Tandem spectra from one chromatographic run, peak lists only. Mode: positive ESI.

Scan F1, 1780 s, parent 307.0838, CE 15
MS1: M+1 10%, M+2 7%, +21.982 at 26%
165.0691 100
128.0622 88
244.1680 80
267.1295 71
121.1033 66
188.1507 66
147.0792 64
143.0767 57
105.0696 52
119.0449 52

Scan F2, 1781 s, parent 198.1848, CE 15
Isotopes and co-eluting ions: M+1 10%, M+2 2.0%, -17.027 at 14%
198.1866 100
153.0699 88
182.1119 49
149.0219 42
193.0835 42
105.0338 40
141.0661 37
169.0949 30

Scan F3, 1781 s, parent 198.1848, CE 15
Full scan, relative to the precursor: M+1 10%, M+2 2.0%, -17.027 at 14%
198.1851 100
165.0692 77
86.0587 55
145.1023 45
91.0539 36
96.9395 34
137.0987 31
129.0735 27
128.0613 21
182.1109 20

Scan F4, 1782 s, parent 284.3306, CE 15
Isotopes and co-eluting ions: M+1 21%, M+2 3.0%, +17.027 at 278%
284.3316 100
240.2358 15
181.1013 12
228.1749 10
171.1170 6
185.0936 4
67.0516 4
129.0700 4
212.0304 4
234.9277 4

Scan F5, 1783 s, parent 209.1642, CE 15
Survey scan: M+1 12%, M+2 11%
209.1650 100
179.1154 29
194.1413 25
179.1208 23
152.0946 10
193.1322 9
126.0903 9
181.1035 9
193.1594 7
108.0807 6

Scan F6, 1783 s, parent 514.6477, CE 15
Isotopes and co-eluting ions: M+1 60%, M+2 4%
136.0619 100
451.9958 30
243.1121 24
309.2793 20
220.9215 19
214.0735 17
300.8849 17
396.9093 16
300.8788 15
312.0490 15

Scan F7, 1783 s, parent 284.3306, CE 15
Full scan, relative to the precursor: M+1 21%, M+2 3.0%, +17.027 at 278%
284.3293 100
240.2322 29
183.1771 10
143.0854 9
182.1119 8
201.0683 6
145.0989 6
213.0314 6
226.0273 5
197.1312 5

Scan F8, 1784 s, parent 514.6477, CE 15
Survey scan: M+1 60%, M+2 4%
136.0621 100
220.9166 38
422.4660 27
286.3011 20
303.9402 19
81.9252 15
137.0571 14
343.2365 14
233.0871 14
474.9687 13

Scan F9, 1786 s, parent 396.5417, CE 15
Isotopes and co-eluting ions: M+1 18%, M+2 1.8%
296.2939 100
380.2356 45
134.0607 30
133.1014 29
357.2603 26
105.0675 26
208.1242 26
335.2218 25
173.0928 24
120.0393 22

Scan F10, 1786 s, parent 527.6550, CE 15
136.0610 100
300.8884 63
220.9214 44
157.0487 36
513.9483 32
254.2093 30
245.2264 28
243.1216 26
343.2004 26
132.0472 24

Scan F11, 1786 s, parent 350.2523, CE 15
171.1192 100
139.0820 74
87.0627 62
305.1881 55
87.1065 49
103.0518 49
109.1016 39
91.0544 38
200.9005 36
82.0733 31

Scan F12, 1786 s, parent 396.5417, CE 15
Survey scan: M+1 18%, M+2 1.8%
296.2916 100
171.1199 78
297.2913 75
369.8351 69
228.9221 66
381.0844 62
190.1015 59
131.0867 57
325.2267 55
337.2824 53

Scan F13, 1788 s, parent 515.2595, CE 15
515.2623 100
136.0627 36
396.9100 18
340.1987 13
220.9163 11
401.1813 10
214.0737 8
357.9617 7
427.0069 6
153.0508 6

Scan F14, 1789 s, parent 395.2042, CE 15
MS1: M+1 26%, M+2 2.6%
214.0883 100
225.1077 96
296.2916 79
282.8647 71
143.0403 61
153.0701 51
329.1548 50
296.3006 48
235.9688 48
239.0844 48

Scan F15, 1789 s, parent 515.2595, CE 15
515.2601 100
136.0612 34
451.9923 16
333.9522 9
316.9373 8
312.0478 8
300.8777 7
243.1137 6
229.1412 6
396.8992 6

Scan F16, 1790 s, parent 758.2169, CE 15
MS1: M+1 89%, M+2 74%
281.0504 100
341.0183 41
326.9657 21
147.0657 20
266.9971 19
221.0844 18
429.0868 15
282.0524 15
207.0316 14
758.2084 14

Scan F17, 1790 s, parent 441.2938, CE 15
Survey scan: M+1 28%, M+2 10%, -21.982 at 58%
441.2990 100
338.3058 50
341.0107 41
407.2649 34
74.0341 33
366.3314 33
99.0053 32
111.0414 29
282.7688 28
340.3109 28

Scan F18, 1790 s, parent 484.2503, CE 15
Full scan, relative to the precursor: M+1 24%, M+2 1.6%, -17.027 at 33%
225.1142 100
136.0625 98
395.2040 87
225.1095 80
305.0214 52
207.1721 44
198.9649 41
228.0033 39
425.2759 39
451.9945 37

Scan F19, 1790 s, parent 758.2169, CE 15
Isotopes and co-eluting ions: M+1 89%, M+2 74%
281.0512 100
282.0513 24
221.0843 24
758.2190 23
341.0179 22
415.0320 18
147.0662 18
503.1056 15
326.9670 15
266.9973 13

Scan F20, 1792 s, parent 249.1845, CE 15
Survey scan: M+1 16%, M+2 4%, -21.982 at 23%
91.0535 100
121.0640 98
236.0673 96
193.1222 92
178.0751 88
184.0773 83
194.1053 73
134.0710 62
122.0905 54
153.0537 54

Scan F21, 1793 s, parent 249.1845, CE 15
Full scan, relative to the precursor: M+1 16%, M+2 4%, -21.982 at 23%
218.1302 100
206.0710 94
122.0640 90
147.1146 82
219.0255 80
95.0615 71
231.1392 69
98.9825 65
193.1230 59
143.0352 47

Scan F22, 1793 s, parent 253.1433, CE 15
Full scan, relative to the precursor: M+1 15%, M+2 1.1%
225.0964 100
64.9207 98
101.0681 98
196.1277 98
245.8194 98
173.7996 96
79.0428 87
128.8281 87
212.7930 87
250.7413 87

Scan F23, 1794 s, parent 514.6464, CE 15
136.0609 100
300.8862 97
218.9651 28
261.1234 28
220.9178 23
316.9441 21
282.8754 20
396.9052 19
227.1989 18
495.9339 16

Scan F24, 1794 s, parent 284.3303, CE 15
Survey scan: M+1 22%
284.3321 100
114.0919 7
253.0603 5
67.0563 5
149.0941 5
181.0706 5
132.0475 5
139.9152 5
143.0753 4
239.0540 4

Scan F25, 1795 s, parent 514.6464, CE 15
300.8816 100
240.8009 66
136.0628 65
451.9904 52
204.0867 42
81.0721 32
174.0768 32
413.3444 32
376.9547 31
282.8722 30

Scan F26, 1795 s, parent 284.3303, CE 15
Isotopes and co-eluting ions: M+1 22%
284.3318 100
226.0522 15
141.0297 8
159.1200 7
256.1676 6
107.0882 6
268.2604 5
125.0954 5
69.0347 4
115.0542 4

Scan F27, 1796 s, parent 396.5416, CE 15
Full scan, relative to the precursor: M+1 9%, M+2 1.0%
343.1258 100
277.7991 79
148.0659 78
155.0883 67
136.0572 50
152.9672 50
147.1720 47
171.1152 47
350.8452 44
352.2685 44

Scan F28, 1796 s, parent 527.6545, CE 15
136.0613 100
312.0440 20
199.1691 17
376.9524 16
220.9219 15
396.9026 13
300.8772 13
243.1140 13
472.9739 11
399.1512 11

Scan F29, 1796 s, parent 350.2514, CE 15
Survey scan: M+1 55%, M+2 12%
87.0632 100
339.3770 86
240.9264 49
146.0878 46
179.1414 46
285.1744 45
184.1263 43
290.1948 40
67.0538 39
88.0612 39

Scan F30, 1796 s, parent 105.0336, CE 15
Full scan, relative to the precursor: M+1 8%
103.0271 100

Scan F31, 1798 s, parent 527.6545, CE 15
136.0618 100
312.0482 87
142.0854 51
376.9553 45
396.9102 44
463.0277 42
238.9273 42
91.0536 32
112.0750 32
445.0578 32

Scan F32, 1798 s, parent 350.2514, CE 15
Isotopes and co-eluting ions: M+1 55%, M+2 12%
115.0940 100
87.0625 86
291.1738 80
105.0726 77
136.0546 59
95.0852 53
107.0520 52
149.1341 48
91.0212 47
292.8721 46

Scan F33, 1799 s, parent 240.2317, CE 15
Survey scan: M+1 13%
240.2328 100
155.1879 28
139.0978 24
180.7917 20
212.0596 19
167.8048 17
112.0430 16
68.0567 15
68.0208 15
156.9483 15

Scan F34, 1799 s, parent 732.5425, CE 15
732.5431 100
115.0766 52
711.3447 47
511.5578 39
715.5061 39
477.3100 35
644.2150 35
101.0578 34
714.7588 34
184.0725 32

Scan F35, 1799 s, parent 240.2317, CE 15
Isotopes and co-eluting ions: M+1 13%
240.2300 100
131.0879 48
157.1011 38
135.0783 37
158.0663 36
153.0655 29
206.0669 29
105.0704 26
124.0740 26
129.0681 23

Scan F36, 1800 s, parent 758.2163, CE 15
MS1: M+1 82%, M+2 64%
281.0501 100
341.0175 38
147.0650 28
415.0349 21
282.0518 20
221.0837 18
283.0488 18
758.2138 16
326.9650 16
355.0661 15

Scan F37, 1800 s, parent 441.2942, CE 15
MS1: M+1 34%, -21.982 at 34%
441.2979 100
324.3265 50
348.1602 21
408.1581 18
361.7094 17
355.3636 16
322.3086 15
425.2847 15
204.1897 15
425.1857 14

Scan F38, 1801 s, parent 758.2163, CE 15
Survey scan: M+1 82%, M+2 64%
281.0506 100
341.0156 43
147.0666 27
282.0500 23
221.0839 22
415.0349 21
326.9636 19
503.1034 17
758.2136 17
207.0327 15

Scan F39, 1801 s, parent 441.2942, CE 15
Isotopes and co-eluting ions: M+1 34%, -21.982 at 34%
441.2961 100
182.1088 79
341.0140 61
325.3290 43
265.2130 35
89.0609 33
411.2292 33
125.0945 32
382.3269 30
99.0802 28

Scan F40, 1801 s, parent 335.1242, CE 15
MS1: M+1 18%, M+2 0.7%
147.0819 100
91.0538 96
86.8879 94
88.0665 88
321.3206 82
298.2738 80
139.1124 76
287.2063 76
274.7701 71
108.9354 68

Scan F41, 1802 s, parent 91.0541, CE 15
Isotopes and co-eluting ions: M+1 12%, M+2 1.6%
91.0559 100

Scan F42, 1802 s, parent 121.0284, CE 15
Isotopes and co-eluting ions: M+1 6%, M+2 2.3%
50.8176 100

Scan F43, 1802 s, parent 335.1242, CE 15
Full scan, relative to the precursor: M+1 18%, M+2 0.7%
335.1201 100
129.1097 40
121.0975 23
307.1658 21
173.1317 19
97.0666 18
195.1701 16
274.2236 14
298.2713 14
153.0708 13

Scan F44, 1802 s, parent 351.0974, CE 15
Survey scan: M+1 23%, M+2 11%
171.1221 100
87.0622 55
59.0318 52
115.0931 38
155.0798 24
252.1511 24
119.0847 21
184.8965 18
240.1365 18
317.1735 17

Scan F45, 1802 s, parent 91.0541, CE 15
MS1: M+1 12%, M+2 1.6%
74.3598 100
91.0537 84

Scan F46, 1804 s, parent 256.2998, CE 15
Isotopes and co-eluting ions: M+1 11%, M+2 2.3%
256.2999 100
171.1236 4
167.0689 3
81.0679 2
202.1355 2
131.0840 2
69.0829 2
128.0614 2
141.0711 2
173.0970 2

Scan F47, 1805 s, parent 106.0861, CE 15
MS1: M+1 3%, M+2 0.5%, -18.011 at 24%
95.9917 100
79.9391 75
52.9093 64
71.9002 60
53.9331 56
64.9988 47
66.0229 47
80.0799 44
76.9160 40
92.9598 38

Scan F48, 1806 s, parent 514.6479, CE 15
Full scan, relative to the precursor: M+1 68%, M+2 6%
136.0623 100
282.8765 29
300.8873 27
312.0504 18
451.9936 16
232.7616 16
423.4698 16
233.9921 15
378.8945 14
220.9207 13

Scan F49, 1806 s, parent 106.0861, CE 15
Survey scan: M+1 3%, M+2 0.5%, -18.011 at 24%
65.0375 100

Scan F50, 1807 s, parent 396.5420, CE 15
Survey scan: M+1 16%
339.0599 100
136.0623 97
377.7007 70
296.0295 68
195.7677 65
338.6726 63
225.0986 62
287.2035 60
155.0278 57
124.0774 54

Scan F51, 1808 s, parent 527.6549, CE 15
136.0621 100
376.9567 22
220.9237 21
316.9363 18
321.9455 17
510.4044 17
211.2050 17
298.9294 16
491.3579 16
399.9148 15

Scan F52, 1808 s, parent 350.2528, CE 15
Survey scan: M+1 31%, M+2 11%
115.0940 100
87.0632 85
145.0999 58
91.0379 46
201.1609 43
115.0558 42
256.1185 40
59.0301 40
228.1091 37
271.1775 36

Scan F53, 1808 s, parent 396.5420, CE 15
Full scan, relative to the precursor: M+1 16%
296.2968 100
89.0628 75
220.9158 67
279.9324 67
109.1009 65
232.0826 58
265.7682 53
229.1978 48
343.0727 48
119.0365 44

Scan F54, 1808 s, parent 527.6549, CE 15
136.0606 100
300.8839 48
136.0645 30
451.9994 29
312.0457 29
147.1160 28
446.0192 27
218.9668 25
175.0539 24
272.9908 20

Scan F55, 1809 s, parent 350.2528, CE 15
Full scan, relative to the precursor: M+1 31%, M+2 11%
143.0907 100
115.0561 90
337.2062 86
171.1204 45
121.1042 36
173.1141 31
266.1948 27
87.0643 25
165.8687 25
324.2025 25

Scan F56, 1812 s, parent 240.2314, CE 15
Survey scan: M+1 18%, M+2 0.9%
240.2329 100
227.2012 65
227.1964 55
192.9978 49
183.1165 37
226.2145 36
128.0565 30
193.0190 30
169.0977 27
183.1724 25

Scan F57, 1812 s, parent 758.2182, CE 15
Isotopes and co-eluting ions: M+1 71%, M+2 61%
281.0504 100
341.0163 32
221.0849 26
282.0510 23
355.0687 21
326.9650 19
147.0652 19
415.0352 18
758.2217 15
207.0324 14

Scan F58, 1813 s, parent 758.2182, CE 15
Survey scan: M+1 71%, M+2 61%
281.0504 100
341.0163 37
221.0834 30
282.0493 27
147.0653 24
758.2189 20
355.0681 20
415.0351 20
207.0326 18
429.0837 16

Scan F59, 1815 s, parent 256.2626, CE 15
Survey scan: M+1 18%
256.2632 100
211.1118 15
240.2629 9
213.1601 9
195.0102 8
128.0597 7
240.2740 7
192.0003 6
197.1314 5
225.1266 5

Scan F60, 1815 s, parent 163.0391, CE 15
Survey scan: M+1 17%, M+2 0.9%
163.0421 100
105.0345 97
133.0517 44
132.9564 29
117.0708 24

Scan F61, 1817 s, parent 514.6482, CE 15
258.2779 100
259.2814 13
136.0618 12
300.8843 4
451.9928 4
240.2665 4

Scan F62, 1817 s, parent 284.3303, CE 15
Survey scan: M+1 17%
284.3313 100
242.0703 10
181.1043 7
120.0886 7
117.0685 6
213.1446 6
240.2315 5
125.0020 5
133.1024 4
196.9473 4

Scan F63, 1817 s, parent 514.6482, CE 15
258.2790 100
259.2827 14
136.0617 7
240.2675 6
259.2768 5
300.8844 3

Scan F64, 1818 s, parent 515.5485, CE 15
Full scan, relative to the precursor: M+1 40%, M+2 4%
258.2785 100
259.2831 19
136.0607 4

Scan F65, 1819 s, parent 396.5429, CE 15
350.2333 100
199.0707 84
146.0965 75
149.0983 66
216.1781 66
362.0343 63
143.1051 60
381.2976 55
305.2151 52
185.1315 51

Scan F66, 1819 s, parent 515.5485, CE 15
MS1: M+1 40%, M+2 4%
258.2794 100
259.2822 20
136.0621 10
300.8836 4
451.9926 4

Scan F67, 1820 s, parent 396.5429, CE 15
296.2952 100
91.0559 92
308.2518 72
349.2335 71
294.1601 66
151.0771 63
186.0462 60
281.1906 59
136.0647 58
136.9200 54

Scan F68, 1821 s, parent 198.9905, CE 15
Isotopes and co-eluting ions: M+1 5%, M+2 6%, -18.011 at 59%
169.0635 100
153.0681 79
142.0850 68
170.1053 56
131.0871 46
186.0993 42
181.1142 37
127.0548 35
182.0991 31
128.0594 23

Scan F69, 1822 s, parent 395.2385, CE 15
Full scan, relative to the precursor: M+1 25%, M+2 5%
136.0582 100
114.0560 94
147.1164 88
257.1129 85
349.2292 85
351.1786 83
352.3576 81
189.2338 79
149.0248 77
234.0156 73

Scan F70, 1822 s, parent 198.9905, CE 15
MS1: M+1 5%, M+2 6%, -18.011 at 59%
197.0544 100
181.0624 62
89.1174 37
142.0751 33
179.0798 25
141.0711 21
166.0212 19

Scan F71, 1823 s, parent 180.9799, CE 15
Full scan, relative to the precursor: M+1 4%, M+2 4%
173.6581 100
53.3362 80
93.0343 70
149.0200 70
133.0229 65

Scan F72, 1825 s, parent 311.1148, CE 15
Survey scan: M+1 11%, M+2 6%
91.0537 100
268.1372 71
281.0500 59
268.2630 56
133.0726 55
224.0307 52
248.9870 51
283.0515 51
193.0195 48
133.1010 42

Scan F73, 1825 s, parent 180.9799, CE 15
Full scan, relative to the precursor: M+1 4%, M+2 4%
142.0775 100
149.0246 52
165.0554 40
131.0828 38
121.0279 33

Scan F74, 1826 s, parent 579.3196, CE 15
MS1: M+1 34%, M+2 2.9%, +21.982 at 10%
264.0622 100
341.0916 89
192.0418 70
222.0496 26
265.0650 18
342.0965 16
114.0363 13
243.1127 12
166.0867 9
323.0752 9

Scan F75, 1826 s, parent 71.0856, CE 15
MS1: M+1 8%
53.3759 100
59.0130 77
65.0298 65

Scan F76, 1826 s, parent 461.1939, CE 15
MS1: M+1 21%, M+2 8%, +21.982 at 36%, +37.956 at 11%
341.0233 100
171.1397 98
189.0949 79
284.1451 48
430.1273 47
154.0875 46
399.2661 44
247.2395 41
147.1180 39
275.0471 35

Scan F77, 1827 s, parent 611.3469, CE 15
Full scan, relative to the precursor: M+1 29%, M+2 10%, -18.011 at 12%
499.3537 100
500.3573 30
261.1274 23
142.0854 13
501.3539 13
221.0849 11
355.0673 10
267.0017 7
356.0679 6
357.0666 5

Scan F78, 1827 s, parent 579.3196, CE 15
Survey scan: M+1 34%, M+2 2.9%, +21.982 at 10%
264.0623 100
341.0924 90
192.0416 87
323.0797 33
342.0951 17
243.1169 16
166.0884 15
114.0369 12
343.0915 8
98.9843 6

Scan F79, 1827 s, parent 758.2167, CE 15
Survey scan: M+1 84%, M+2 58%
281.0497 100
341.0169 35
221.0839 26
147.0656 22
282.0522 17
355.0698 17
415.0340 16
758.2213 15
429.0872 14
326.9635 14

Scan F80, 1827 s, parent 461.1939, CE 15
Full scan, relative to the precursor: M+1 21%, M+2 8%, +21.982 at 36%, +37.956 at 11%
171.1382 100
148.0712 41
189.0746 36
139.0742 35
178.0096 34
108.9788 31
147.0659 31
342.0175 31
159.1135 29
283.1669 29

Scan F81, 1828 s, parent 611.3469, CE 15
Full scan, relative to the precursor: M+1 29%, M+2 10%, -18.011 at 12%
499.3523 100
500.3572 27
261.1257 18
355.0682 16
356.0665 14
221.0851 12
281.0499 12
501.3567 12
262.1303 9
500.3438 8

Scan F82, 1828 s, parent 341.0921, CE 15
240.2327 100
96.0811 21
124.0761 17
192.0420 16
241.2353 15
311.3297 11
128.0367 8
285.0479 8
112.0754 6
249.0145 6

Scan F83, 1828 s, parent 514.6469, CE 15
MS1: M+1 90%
136.0609 100
300.8855 43
471.6757 38
232.0847 35
157.0424 33
495.9386 30
296.9867 26
172.0634 26
323.9080 26
422.4754 22

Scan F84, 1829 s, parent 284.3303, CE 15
284.3287 100
180.0816 26
106.0654 11
267.0831 11
257.0670 11
253.0640 10
183.0301 9
241.0344 8
203.1230 8
123.1191 8

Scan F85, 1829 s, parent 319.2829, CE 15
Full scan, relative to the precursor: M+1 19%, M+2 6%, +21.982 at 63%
310.2435 100
243.7645 77
137.0674 72
89.0569 67
300.1591 53
129.0695 52
95.0851 48
203.0886 48
114.0371 42
171.1368 36

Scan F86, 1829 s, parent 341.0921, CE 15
240.2317 100
192.0408 38
147.1160 18
219.8186 16
98.9845 14
84.0816 13
166.0887 13
81.0588 12
177.0951 11
264.0631 11

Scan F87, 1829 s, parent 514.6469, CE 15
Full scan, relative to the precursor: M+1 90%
136.0626 100
315.9315 41
396.9063 37
376.9612 32
451.9963 31
333.9501 29
298.9313 29
376.9501 24
163.0838 24
240.2720 22

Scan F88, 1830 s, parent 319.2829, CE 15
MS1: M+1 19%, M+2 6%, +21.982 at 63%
131.0872 100
233.2238 87
129.0687 76
114.0365 69
165.0722 62
303.1034 49
231.1712 47
202.1152 42
264.2327 42
91.0538 36

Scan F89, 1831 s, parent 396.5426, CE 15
296.2924 100
136.0638 66
119.0870 48
311.2992 45
281.2117 41
346.1796 41
311.2913 37
278.1613 35
188.0660 28
105.0691 24

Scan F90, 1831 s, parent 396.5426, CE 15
296.2915 100
380.3337 74
300.8808 66
136.0607 64
325.1908 56
346.8647 45
333.2246 44
97.0643 42
389.3586 40
116.0473 38

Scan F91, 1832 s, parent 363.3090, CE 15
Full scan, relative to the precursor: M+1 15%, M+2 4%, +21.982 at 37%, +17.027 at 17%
183.1415 100
178.1693 84
133.0473 77
64.0595 72
145.1424 70
322.3404 65
228.9640 59
93.0699 57
209.0677 56
299.7282 56

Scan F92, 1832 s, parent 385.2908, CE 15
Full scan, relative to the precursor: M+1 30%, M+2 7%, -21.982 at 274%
385.2899 100
266.9985 20
359.9396 17
291.8818 11
171.1182 11
357.0125 7
119.0840 7
250.9622 6
149.0470 6
197.2112 6

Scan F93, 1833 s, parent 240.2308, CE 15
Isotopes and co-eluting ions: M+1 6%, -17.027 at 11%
68.0491 100
159.1202 92
129.0736 79
240.2314 75
106.0639 62
124.1226 60
195.0144 58
167.0802 56
207.1331 54
135.1207 52

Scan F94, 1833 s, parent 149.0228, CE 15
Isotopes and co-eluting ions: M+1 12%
136.3234 100
121.0299 73

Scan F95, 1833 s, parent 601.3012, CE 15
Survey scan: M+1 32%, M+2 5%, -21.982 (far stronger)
601.3008 100
227.1993 42
409.2811 22
409.2895 13
521.3387 10
228.2026 9
410.2864 7
491.3291 5
363.0719 4
534.0287 3

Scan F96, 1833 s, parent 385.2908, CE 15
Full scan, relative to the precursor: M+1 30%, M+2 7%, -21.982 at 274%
385.2874 100
250.9662 27
266.9967 27
100.0769 26
95.0871 26
149.0966 23
151.0754 22
253.1959 17
165.9517 16
281.2302 14

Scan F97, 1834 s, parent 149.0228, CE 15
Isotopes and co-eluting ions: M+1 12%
95.0828 100
131.0866 69

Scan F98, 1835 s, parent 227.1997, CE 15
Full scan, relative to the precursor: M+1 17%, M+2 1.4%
227.1997 100
128.0476 81
79.0532 50
181.9152 35
177.0614 32
122.9950 28
198.9398 28
201.1219 25
224.9675 25
110.0371 22

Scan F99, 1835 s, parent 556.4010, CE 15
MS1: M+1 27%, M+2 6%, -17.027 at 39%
227.2008 100
228.2039 19

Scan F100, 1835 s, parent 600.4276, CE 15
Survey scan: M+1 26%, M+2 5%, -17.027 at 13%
227.2001 100
409.2839 14
228.2025 14
410.2966 4
583.3998 4
89.0596 4

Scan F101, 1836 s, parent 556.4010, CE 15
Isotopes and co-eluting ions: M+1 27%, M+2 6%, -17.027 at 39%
227.1997 100
228.2042 16
228.1986 6

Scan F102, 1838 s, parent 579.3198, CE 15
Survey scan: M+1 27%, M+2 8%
264.0627 100
341.0910 96
192.0413 59
342.0960 22
222.0512 14
227.2007 13
243.1148 9
166.0848 7
265.0657 7
323.0814 7

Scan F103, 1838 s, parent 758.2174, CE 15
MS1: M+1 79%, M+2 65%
281.0498 100
341.0165 46
221.0842 25
147.0656 23
415.0341 22
355.0670 21
282.0500 20
758.2190 19
429.0837 11
266.9965 11

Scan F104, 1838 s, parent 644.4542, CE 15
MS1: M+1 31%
227.1998 100
228.2025 12
627.4258 6

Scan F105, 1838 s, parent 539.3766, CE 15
227.1994 100
136.0607 53
228.2035 25
300.8883 13
288.9406 11
133.1011 9
531.9573 9
287.2295 6
142.0849 6
420.2384 6

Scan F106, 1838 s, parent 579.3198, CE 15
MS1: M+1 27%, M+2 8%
264.0634 100
192.0427 78
341.0917 73
342.0936 29
222.0519 20
193.0461 17
227.2014 17
114.0359 12
166.0837 11
343.0870 9

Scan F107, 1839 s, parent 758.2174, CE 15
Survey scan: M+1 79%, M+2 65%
281.0504 100
341.0153 40
355.0677 25
147.0653 24
758.2158 23
221.0830 23
429.0865 21
283.0478 21
282.0515 21
207.0307 18

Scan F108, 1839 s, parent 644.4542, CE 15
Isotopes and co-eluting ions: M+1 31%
227.2000 100
228.2030 12
627.4243 7

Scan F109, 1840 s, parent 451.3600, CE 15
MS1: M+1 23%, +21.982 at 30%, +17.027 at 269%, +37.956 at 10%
227.1999 100
228.2024 7
228.2069 6
345.1987 4

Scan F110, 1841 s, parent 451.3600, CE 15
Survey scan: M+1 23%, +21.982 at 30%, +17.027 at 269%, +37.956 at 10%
227.1993 100
228.2015 40
95.0850 6
318.0806 4
363.2669 4
147.1190 4
107.0486 3
417.2631 3
409.2725 3
423.2647 3

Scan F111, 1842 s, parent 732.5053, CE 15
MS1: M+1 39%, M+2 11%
227.1998 100
715.4812 13
228.2032 11
732.5122 8
133.0879 5
716.4838 3
732.4946 3

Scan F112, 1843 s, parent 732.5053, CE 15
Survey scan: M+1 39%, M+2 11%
227.1997 100
228.2052 10
716.4829 9
732.5122 9
715.4869 7
89.0601 7
133.0853 5
715.4664 5

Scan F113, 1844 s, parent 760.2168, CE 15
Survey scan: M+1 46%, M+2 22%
281.0501 100
282.0510 84
341.0197 62
221.0839 49
760.2189 35
147.0657 26
343.0154 26
283.0512 24
283.0449 22
504.1061 22

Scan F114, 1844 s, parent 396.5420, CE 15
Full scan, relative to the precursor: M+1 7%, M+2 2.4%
298.7922 100
337.2060 77
132.9665 76
287.2625 61
168.9385 51
119.0361 49
244.1801 47
297.1380 47
296.2138 45
352.1171 43

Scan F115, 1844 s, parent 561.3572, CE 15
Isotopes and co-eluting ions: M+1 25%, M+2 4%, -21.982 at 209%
561.3575 100
465.3807 2
541.2615 2
481.9412 2
255.2797 2
136.0639 1
282.2299 1
115.0397 1
381.2248 1
463.9415 1

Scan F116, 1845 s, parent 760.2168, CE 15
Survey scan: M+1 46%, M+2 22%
281.0505 100
341.0158 54
282.0501 53
147.0654 41
283.0515 29
221.0847 27
326.9651 26
207.0332 23
343.0188 22
283.0450 22

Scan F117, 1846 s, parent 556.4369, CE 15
227.1997 100
228.2009 11
228.2094 7
89.0607 4
145.0864 4

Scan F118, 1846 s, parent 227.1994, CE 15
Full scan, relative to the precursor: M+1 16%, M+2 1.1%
227.2006 100
129.0694 72
95.0853 53
163.1263 46
152.9063 42
97.0668 39
145.1022 34
225.0723 31
164.9768 22
137.0083 21

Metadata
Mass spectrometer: Waters SYNAPT G2-S
